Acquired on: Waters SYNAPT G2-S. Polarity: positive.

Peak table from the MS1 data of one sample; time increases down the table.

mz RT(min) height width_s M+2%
521.345 7.13 4.6e2 2 -
525.297 7.14 6.2e2 3 -
293.113 7.15 3.5e2 3 -
173.080 7.15 2.6e2 1 -
190.935 7.16 3.9e2 2 -
219.059 7.16 3.5e2 1 -
213.113 7.16 4.4e2 6 -
259.155 7.16 4.4e2 2 -
199.183 7.16 2.3e2 5 -
214.920 7.17 4.2e2 4 -
231.124 7.17 3.0e2 2 -
230.893 7.17 3.0e2 8 -
157.086 7.17 3.3e2 5 -
192.159 7.18 2.7e2 4 -
229.145 7.18 2.6e2 4 -
317.053 7.23 3.3e2 2 -
137.964 7.23 3.2e2 1 -
173.082 7.23 3.4e2 7 -
413.273 7.23 3.0e2 3 -
137.043 7.23 2.4e2 5 -
156.043 7.24 3.9e2 2 -
585.297 7.24 4.6e2 2 -
284.243 7.24 4.2e2 4 -
172.115 7.24 2.6e2 2 -
200.147 7.24 2.4e2 8 -
151.924 7.24 2.8e2 3 -
161.098 7.25 2.3e2 3 -
216.134 7.25 3.4e2 1 -
191.145 7.26 5.6e2 2 -
318.233 7.26 2.5e2 2 -
141.960 7.26 2.9e2 6 -
102.014 7.27 2.5e2 2 -
547.340 7.27 3.6e2 4 -
179.066 7.27 2.5e2 2 -
214.920 7.28 5.2e2 4 -
137.966 7.28 2.8e2 1 -
273.172 7.28 2.4e2 3 -
217.109 7.28 4.2e2 2 -
173.080 7.29 3.2e2 5 -
157.085 7.30 3.5e2 2 -
156.044 7.32 3.2e2 4 -
197.130 7.32 2.8e2 2 -
609.397 7.33 3.4e2 3 -
293.114 7.33 3.9e2 2 -
141.960 7.34 3.5e2 3 -
116.977 7.34 2.9e2 2 -
284.241 7.34 3.4e2 2 -
229.144 7.35 3.7e2 2 -
216.131 7.35 2.6e2 6 -
112.957 7.35 2.3e2 4 -
200.148 7.35 2.5e2 3 -
281.104 7.36 2.5e2 1 -
171.151 7.36 3.8e2 4 -
591.368 7.37 2.6e2 3 -
183.114 7.37 2.8e2 3 -
287.150 7.38 2.5e2 3 -
191.144 7.38 4.9e2 2 -
608.402 7.38 4.0e2 2 -
184.115 7.38 4.0e2 3 -
151.924 7.38 3.3e2 4 -
289.166 7.38 3.0e2 5 -
137.989 7.40 4.5e2 2 -
194.119 7.40 4.3e2 11 -
219.059 7.40 3.9e2 2 -
141.985 7.40 2.4e2 5 -
173.081 7.40 4.9e2 4 -
652.424 7.42 4.5e2 2 -
140.069 7.42 2.6e2 1 -
149.023 7.42 2.4e2 2 -
289.168 7.43 4.5e2 5 -
366.146 7.43 3.3e2 7 -
184.116 7.43 2.6e2 1 -
657.377 7.43 2.5e2 2 -
652.420 7.44 5.7e2 3 -
104.071 7.44 2.5e2 2 -
112.957 7.44 2.3e2 1 -
199.184 7.45 2.6e2 6 -
302.082 7.45 2.8e2 4 -
188.167 7.46 4.1e2 5 -
137.966 7.46 2.4e2 11 -
287.149 7.46 4.6e2 7 -
171.151 7.46 4.0e2 6 -
183.115 7.46 3.1e2 3 -
118.066 7.51 3.0e2 6 -
284.242 7.52 3.4e2 8 -
141.985 7.52 3.0e2 3 -
173.082 7.52 4.6e2 5 -
944.354 7.52 4.5e2 11 -
158.192 7.52 3.9e2 4 -
317.054 7.52 3.0e2 7 -
348.244 7.52 2.7e2 3 -
696.452 7.53 3.6e2 4 -
140.070 7.53 3.0e2 6 -
104.009 7.53 4.4e2 3 -
102.013 7.53 2.6e2 4 -
362.228 7.56 3.0e2 3 -
986.367 7.57 3.2e2 4 -
104.071 7.57 2.6e2 3 -
287.151 7.58 6.1e2 9 -
137.043 7.58 4.1e2 12 -
